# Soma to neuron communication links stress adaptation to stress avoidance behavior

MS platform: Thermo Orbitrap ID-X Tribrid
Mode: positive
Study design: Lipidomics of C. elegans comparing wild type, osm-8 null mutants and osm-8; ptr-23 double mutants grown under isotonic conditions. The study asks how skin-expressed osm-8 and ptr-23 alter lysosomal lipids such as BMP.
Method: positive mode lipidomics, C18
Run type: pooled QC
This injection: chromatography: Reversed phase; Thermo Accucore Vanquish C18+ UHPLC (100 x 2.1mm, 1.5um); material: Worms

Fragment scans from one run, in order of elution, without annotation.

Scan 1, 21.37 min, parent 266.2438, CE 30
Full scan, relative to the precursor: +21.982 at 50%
102.128 100
100.992 4
83.924 3
81.074 4

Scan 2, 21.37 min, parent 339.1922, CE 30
165.090 22
142.022 21
135.874 20
102.128 100

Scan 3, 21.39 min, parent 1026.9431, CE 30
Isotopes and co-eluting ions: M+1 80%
947.451 96
539.812 97
327.979 95
227.093 100

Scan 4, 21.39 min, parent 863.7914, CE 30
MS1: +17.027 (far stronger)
604.541 38
591.545 62
579.532 60
578.527 91
577.518 100
576.506 46
564.509 43
563.499 75
134.827 35
109.101 51

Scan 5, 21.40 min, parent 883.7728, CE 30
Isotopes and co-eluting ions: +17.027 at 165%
883.782 100
693.118 16
218.830 13
212.579 13
193.591 14
148.510 13

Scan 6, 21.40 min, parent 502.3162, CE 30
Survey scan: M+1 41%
193.082 11
178.521 11
102.150 12
102.128 17
88.112 100
62.580 11
57.856 11

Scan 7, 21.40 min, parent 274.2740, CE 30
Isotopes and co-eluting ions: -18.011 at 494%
274.275 100
195.654 17
140.869 14
130.330 17
94.179 15
77.255 15
58.096 17
57.951 15

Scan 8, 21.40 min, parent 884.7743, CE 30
884.778 100
617.579 42
416.911 34
107.597 40

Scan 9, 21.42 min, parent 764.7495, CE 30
417.367 2
375.898 2
156.863 2
135.974 2
103.131 3
102.128 100
92.884 2

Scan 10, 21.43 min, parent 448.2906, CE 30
137.365 41
102.128 100
88.112 93
80.483 34
79.025 37
65.813 39

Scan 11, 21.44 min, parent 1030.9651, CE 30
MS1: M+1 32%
709.893 100
267.974 91
188.635 97
164.041 87

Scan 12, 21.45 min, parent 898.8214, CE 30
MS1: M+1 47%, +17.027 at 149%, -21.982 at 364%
794.472 77
687.028 77
627.859 82
613.514 100
171.055 74

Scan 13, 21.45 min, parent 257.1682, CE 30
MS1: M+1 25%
257.168 100
103.831 10
76.806 12
62.862 13

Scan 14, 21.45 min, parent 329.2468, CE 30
102.127 100
88.112 23
71.299 12
70.575 13

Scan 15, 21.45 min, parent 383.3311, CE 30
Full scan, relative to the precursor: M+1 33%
383.331 100
249.271 16
226.762 16
102.128 16

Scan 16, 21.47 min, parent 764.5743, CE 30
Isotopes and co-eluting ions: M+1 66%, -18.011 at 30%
748.302 2
284.232 2
217.912 2
189.777 2
102.128 100
86.947 2

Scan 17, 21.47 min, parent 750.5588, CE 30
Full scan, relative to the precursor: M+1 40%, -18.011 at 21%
231.880 3
88.112 100

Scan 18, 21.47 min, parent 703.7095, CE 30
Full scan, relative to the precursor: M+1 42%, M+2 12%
481.409 45
443.300 42
141.114 40
134.089 49
133.086 99
89.059 100

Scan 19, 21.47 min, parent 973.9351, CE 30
458.774 12
314.557 15
270.044 11
102.127 100

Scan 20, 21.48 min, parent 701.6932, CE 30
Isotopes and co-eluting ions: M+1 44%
430.851 27
298.709 25
281.824 29
206.778 23
177.113 25
133.086 100
133.075 24
89.060 84

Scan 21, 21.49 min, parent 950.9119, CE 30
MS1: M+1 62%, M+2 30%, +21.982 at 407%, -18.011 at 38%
563.220 30
559.193 31
395.817 33
169.824 31
160.030 29
132.878 32
102.128 100

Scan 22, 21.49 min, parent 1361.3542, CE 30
964.348 95
959.370 93
918.989 100
885.884 86
657.438 94
652.838 97
498.691 93
474.444 97
368.821 88
249.803 89

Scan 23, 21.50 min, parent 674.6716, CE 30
369.352 100
228.304 29
185.432 26
133.087 36
85.262 25

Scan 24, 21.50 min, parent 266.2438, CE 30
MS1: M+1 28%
132.809 4
102.128 100
74.683 5
59.384 5
51.996 5

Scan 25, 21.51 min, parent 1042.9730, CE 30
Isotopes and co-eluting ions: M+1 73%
943.155 100
591.582 81
289.818 89
132.202 89

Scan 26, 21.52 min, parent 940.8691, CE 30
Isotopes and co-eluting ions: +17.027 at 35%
617.577 100
337.981 68
326.038 62

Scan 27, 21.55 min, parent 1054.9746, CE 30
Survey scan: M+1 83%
718.441 100
160.511 91

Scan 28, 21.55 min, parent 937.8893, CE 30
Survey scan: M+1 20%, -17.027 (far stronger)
669.582 77
655.571 71
641.554 84
625.526 66
619.567 100
394.389 58

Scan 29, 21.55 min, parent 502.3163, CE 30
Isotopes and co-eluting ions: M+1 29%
369.543 10
333.794 10
124.579 9
102.128 15
88.112 100
85.724 11
70.224 9

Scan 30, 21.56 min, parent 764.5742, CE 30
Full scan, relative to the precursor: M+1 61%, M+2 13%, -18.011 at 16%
279.105 2
103.131 2
102.128 100

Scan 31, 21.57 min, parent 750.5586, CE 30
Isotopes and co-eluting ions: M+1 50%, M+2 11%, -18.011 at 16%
509.212 3
164.735 3
89.031 3
88.112 100

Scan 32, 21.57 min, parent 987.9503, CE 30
796.197 100
688.632 100
635.323 88
509.721 81
211.803 71

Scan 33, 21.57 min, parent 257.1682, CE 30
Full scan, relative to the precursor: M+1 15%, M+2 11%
257.168 100
175.091 8
111.034 7
98.955 7

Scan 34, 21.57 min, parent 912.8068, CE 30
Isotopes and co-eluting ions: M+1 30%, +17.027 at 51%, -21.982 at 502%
912.803 100
240.814 26
101.691 28
101.307 27

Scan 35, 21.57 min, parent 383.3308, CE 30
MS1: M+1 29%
383.330 100
295.670 13
281.565 12
270.307 12
79.379 10
59.971 11
50.329 12

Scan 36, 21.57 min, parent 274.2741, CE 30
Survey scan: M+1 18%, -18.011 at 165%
274.274 100
256.090 18
57.073 18

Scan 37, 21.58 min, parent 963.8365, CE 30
963.840 100
691.162 12
325.109 13
324.659 11
103.131 12
102.127 55

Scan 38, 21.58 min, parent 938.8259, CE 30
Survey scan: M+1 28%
938.822 100
670.579 4

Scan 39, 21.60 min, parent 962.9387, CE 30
663.622 67
662.618 61
661.612 30
648.590 32
327.913 25
252.315 26
102.128 100

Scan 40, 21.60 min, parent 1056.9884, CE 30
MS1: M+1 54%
1010.809 99
683.220 97
331.130 100

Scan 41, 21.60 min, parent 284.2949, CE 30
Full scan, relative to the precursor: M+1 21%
284.295 100
85.033 14
51.418 12

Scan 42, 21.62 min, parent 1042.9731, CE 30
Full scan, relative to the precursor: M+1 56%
799.715 100
180.824 89
143.533 91
132.475 83

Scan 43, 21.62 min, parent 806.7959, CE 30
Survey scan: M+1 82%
806.802 100
522.524 31
315.040 19
311.295 40
283.263 41
197.928 22
184.073 31

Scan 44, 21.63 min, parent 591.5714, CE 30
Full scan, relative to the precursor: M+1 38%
193.818 17
93.998 21
85.101 71
71.085 100

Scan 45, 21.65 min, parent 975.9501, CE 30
678.637 29
676.631 37
662.605 34
661.611 42
660.605 25
618.545 18
617.544 31
616.545 16
109.102 24
102.127 100

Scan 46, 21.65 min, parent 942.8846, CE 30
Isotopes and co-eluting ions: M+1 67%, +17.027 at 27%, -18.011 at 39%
617.579 100
453.161 77
365.909 87
126.883 86

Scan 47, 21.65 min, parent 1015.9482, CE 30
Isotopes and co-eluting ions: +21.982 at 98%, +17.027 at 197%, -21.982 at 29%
528.677 100
270.839 96
181.742 87
113.761 88

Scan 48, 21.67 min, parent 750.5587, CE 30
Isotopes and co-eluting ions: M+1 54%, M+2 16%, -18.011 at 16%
448.375 3
369.107 3
304.963 2
304.110 3
267.327 3
88.112 100

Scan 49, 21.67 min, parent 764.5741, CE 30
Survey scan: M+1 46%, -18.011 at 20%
564.281 2
202.855 2
131.120 2
102.127 100

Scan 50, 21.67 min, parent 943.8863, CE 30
817.570 46
631.570 100
353.305 48
264.996 45

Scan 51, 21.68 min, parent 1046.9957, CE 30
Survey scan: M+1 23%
838.131 97
833.829 86
537.402 92
192.812 92
180.962 100
154.195 88

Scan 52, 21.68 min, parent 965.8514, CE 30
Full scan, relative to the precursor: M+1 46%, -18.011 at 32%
965.850 100
742.088 3
669.584 5
647.597 4
347.679 3

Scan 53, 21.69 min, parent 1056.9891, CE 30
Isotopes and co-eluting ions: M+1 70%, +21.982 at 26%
510.982 84
424.208 100
223.865 84
183.457 81

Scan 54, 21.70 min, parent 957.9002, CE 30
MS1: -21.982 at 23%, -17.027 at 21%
426.662 100
108.229 100

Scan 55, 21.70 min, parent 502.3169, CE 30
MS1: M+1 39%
474.091 12
366.836 15
102.127 18
88.112 100

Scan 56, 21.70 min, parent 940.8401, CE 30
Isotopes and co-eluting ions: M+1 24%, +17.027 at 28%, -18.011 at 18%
940.840 100
887.002 6
681.591 7
319.023 6

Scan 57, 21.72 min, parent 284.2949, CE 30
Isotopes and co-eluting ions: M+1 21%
284.295 100
248.146 11
120.232 14
108.341 12
79.853 12

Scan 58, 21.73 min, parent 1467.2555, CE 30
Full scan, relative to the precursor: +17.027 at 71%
530.770 96
387.203 100
296.501 92
238.004 92

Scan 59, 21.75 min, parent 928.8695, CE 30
631.579 100
413.112 78
253.254 84
218.986 76

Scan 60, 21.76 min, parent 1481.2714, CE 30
1478.089 69
1196.013 73
607.914 57
589.522 100
575.509 100
220.096 54
